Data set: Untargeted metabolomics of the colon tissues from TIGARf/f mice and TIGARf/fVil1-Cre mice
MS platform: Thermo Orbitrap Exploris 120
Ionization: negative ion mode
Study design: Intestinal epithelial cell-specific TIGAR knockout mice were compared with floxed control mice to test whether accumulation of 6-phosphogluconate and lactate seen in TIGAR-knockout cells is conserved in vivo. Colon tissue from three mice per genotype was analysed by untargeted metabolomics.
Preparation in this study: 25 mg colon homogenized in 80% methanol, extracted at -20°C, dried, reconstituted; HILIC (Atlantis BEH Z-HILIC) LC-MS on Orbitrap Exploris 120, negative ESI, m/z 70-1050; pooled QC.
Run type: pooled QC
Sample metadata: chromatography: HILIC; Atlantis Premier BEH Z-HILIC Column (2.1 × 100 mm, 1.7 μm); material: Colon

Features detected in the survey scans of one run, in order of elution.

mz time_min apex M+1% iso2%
227.065 4.42 3.4e6 9 -
118.051 4.42 2.4e6 - -
286.102 4.42 1.8e6 8 -
124.007 4.42 1.5e6 - -
385.146 4.42 6.8e5 16 -
135.030 4.42 3.7e6 - -
89.024 4.42 3.5e6 - -
239.077 4.42 2.1e6 9 -
115.005 4.42 8.9e5 - -
167.044 4.42 7.1e5 - -
363.101 4.42 4.8e5 - -
168.989 4.42 1.2e6 - -
376.118 4.43 6.5e5 17 -
395.116 4.43 4.5e5 - -
191.020 4.43 1.6e6 - -
257.078 4.43 8.6e5 - -
219.032 4.43 6.9e5 - -
161.046 4.43 6.0e5 - -
228.064 4.43 4.1e5 - -
103.004 4.44 1.8e6 - -
177.040 4.44 9.2e5 - -
234.992 4.45 7.8e5 - -
187.098 4.45 7.2e5 - -
127.004 4.45 8.7e5 - -
128.035 4.46 4.4e6 - -
191.020 4.46 2.6e6 - -
147.030 4.46 2.2e6 - -
118.051 4.46 1.8e6 - -
135.030 4.46 3.9e6 6 -
89.024 4.46 3.7e6 5 -
201.021 4.46 4.8e5 - -
144.002 4.46 4.3e5 - -
113.024 4.47 3.0e6 - -
130.023 4.47 4.0e5 - -
112.052 4.47 2.8e6 - -
99.009 4.47 2.2e6 - -
75.009 4.47 2.0e6 - -
168.078 4.47 1.4e6 - -
319.078 4.47 8.6e5 - -
174.017 4.47 7.8e5 - -
127.004 4.47 1.7e6 - -
163.025 4.47 1.2e6 - -
157.014 4.47 5.2e5 - -
191.020 4.48 3.5e6 - -
85.029 4.48 2.8e6 11 -
331.128 4.48 3.1e6 13 -
343.075 4.48 1.8e6 11 -
211.001 4.48 7.4e5 - -
72.993 4.49 1.4e6 - -
432.127 4.49 1.0e6 - -
202.079 4.49 3.9e6 17 -
502.146 4.49 4.2e5 - -
359.042 4.50 6.7e5 - -
373.038 4.50 5.9e5 - -
112.052 4.50 2.8e6 - -
203.087 4.50 2.2e6 - -
201.071 4.50 1.3e6 - -
620.812 4.50 4.9e5 - -
131.035 4.50 4.7e5 - -
191.020 4.51 3.1e6 - -
481.164 4.51 4.5e5 - -
173.009 4.52 3.6e6 - -
487.178 4.52 5.2e5 - -
101.024 4.52 4.3e6 - -
109.041 4.52 3.9e6 8 -
131.046 4.52 1.9e6 - -
329.087 4.52 1.4e6 - -
117.019 4.52 1.2e6 - -
659.268 4.52 1.2e6 27 -
738.267 4.52 5.1e5 - -
620.310 4.52 4.1e5 - -
147.030 4.52 3.0e6 - -
146.059 4.52 9.8e5 - -
101.072 4.52 9.2e5 - -
84.045 4.52 6.8e5 - -
73.029 4.53 3.0e6 4 -
247.130 4.53 5.7e5 - -
125.036 4.53 4.9e5 - -
827.318 4.53 4.7e5 - -
113.036 4.53 1.8e6 - -
314.110 4.53 3.9e5 - -
114.020 4.54 9.1e5 - -
167.044 4.54 5.4e5 - -
741.271 4.54 5.0e5 - -
299.097 4.54 4.2e6 - -
89.024 4.54 3.7e6 - -
230.039 4.54 2.9e6 6 -
471.183 4.54 1.5e6 23 7
117.019 4.54 1.2e6 - -
333.092 4.54 9.2e5 - -
103.004 4.55 1.6e6 - -
168.989 4.55 1.2e6 - -
297.070 4.55 4.4e5 - -
89.024 4.56 3.7e6 - -
118.051 4.56 1.4e6 9 -
114.056 4.56 5.2e5 - -
196.028 4.56 4.5e5 - -
300.100 4.56 4.3e5 - -
242.072 4.56 5.8e5 - -
156.991 4.56 5.5e5 - -
307.067 4.56 4.8e5 19 -
87.009 4.56 3.1e6 - -
99.009 4.56 1.6e6 - -
114.020 4.56 1.3e6 - -
179.056 4.57 4.4e6 - -
189.013 4.57 1.0e6 - -
135.030 4.57 2.8e6 - -
325.114 4.57 2.7e6 13 -
305.135 4.57 1.5e6 - -
457.167 4.57 5.8e5 21 -
430.156 4.58 2.7e6 20 5
103.004 4.58 1.6e6 6 -
162.077 4.58 6.7e5 - -
292.065 4.58 6.6e5 - -
216.024 4.58 4.0e5 - -
71.014 4.58 1.7e6 - -
112.052 4.59 3.0e6 - -
118.051 4.59 1.3e6 - -
87.009 4.59 4.4e6 - -
171.006 4.59 1.0e6 - -
277.140 4.59 5.8e5 - -
89.024 4.60 3.9e6 - -
348.086 4.60 8.8e5 - -
245.076 4.60 7.6e5 - -
245.114 4.60 6.8e5 - -
259.074 4.60 4.9e5 - -
175.025 4.61 1.5e6 - -
171.006 4.61 1.5e6 - -
162.077 4.61 8.4e5 13 -
170.046 4.61 4.5e5 - -
173.093 4.61 4.2e5 - -
114.020 4.61 3.2e6 - -
398.119 4.61 2.6e6 - -
168.043 4.61 1.9e6 - -
78.959 4.61 1.4e6 - -
257.043 4.61 1.2e6 - -
912.325 4.61 1.1e6 39 13
822.304 4.61 6.7e5 45 -
671.197 4.61 6.4e5 30 -
875.344 4.61 4.5e5 47 -
499.182 4.61 4.4e5 - -
292.072 4.61 4.3e5 - -
302.101 4.61 4.3e5 - -
317.114 4.61 4.0e5 - -
299.102 4.62 2.0e6 12 -
655.223 4.62 1.8e6 22 9
319.091 4.62 1.6e6 9 -
152.996 4.62 1.6e6 - -
285.082 4.62 1.4e6 11 -
428.109 4.62 1.3e6 16 -
243.077 4.62 8.6e5 - -
770.301 4.62 5.1e5 29 -
832.301 4.62 4.3e5 54 -
520.123 4.62 4.1e5 - -
388.149 4.62 3.5e6 13 -
99.009 4.62 2.5e6 - -
448.122 4.62 1.4e6 22 -
565.202 4.62 1.3e6 25 7
784.150 4.62 9.2e5 - -
78.958 4.62 5.6e5 - -
112.052 4.63 2.7e6 - -
200.056 4.63 1.1e6 - -
618.241 4.63 5.9e5 29 -
645.252 4.63 5.4e5 - -
88.040 4.63 3.9e6 - -
161.046 4.63 2.1e6 - -
72.009 4.63 1.1e6 - -
95.025 4.63 1.0e6 - -
114.020 4.64 2.9e6 5 -
85.029 4.64 2.4e6 - -
102.056 4.64 1.1e6 - -
117.019 4.64 8.9e5 - -
70.030 4.64 4.7e5 - -
386.122 4.64 9.2e5 14 -
200.056 4.65 1.5e6 11 -
196.028 4.65 6.5e5 - -
187.109 4.65 7.2e5 - -
307.067 4.65 7.0e5 - -
283.055 4.65 4.5e5 - -
83.014 4.66 4.1e6 - -
103.004 4.66 2.3e6 - -
186.038 4.66 7.7e5 - -
284.099 4.66 6.8e5 11 -
456.104 4.66 5.9e5 - -
200.056 4.66 1.4e6 - -
305.045 4.66 7.4e5 - -
256.044 4.66 7.1e5 - -
159.030 4.66 6.1e5 - -
179.052 4.66 5.2e5 - -
230.115 4.66 4.1e5 - -
189.088 4.67 5.6e5 - -
141.018 4.67 2.9e6 - -
96.970 4.67 1.2e6 - -
253.057 4.67 6.5e5 - -
166.975 4.67 5.2e5 - -
75.009 4.68 3.0e6 - -
135.030 4.69 1.5e6 - -
96.970 4.69 9.8e5 - -
131.046 4.69 2.6e6 - -
179.051 4.69 7.2e5 - -
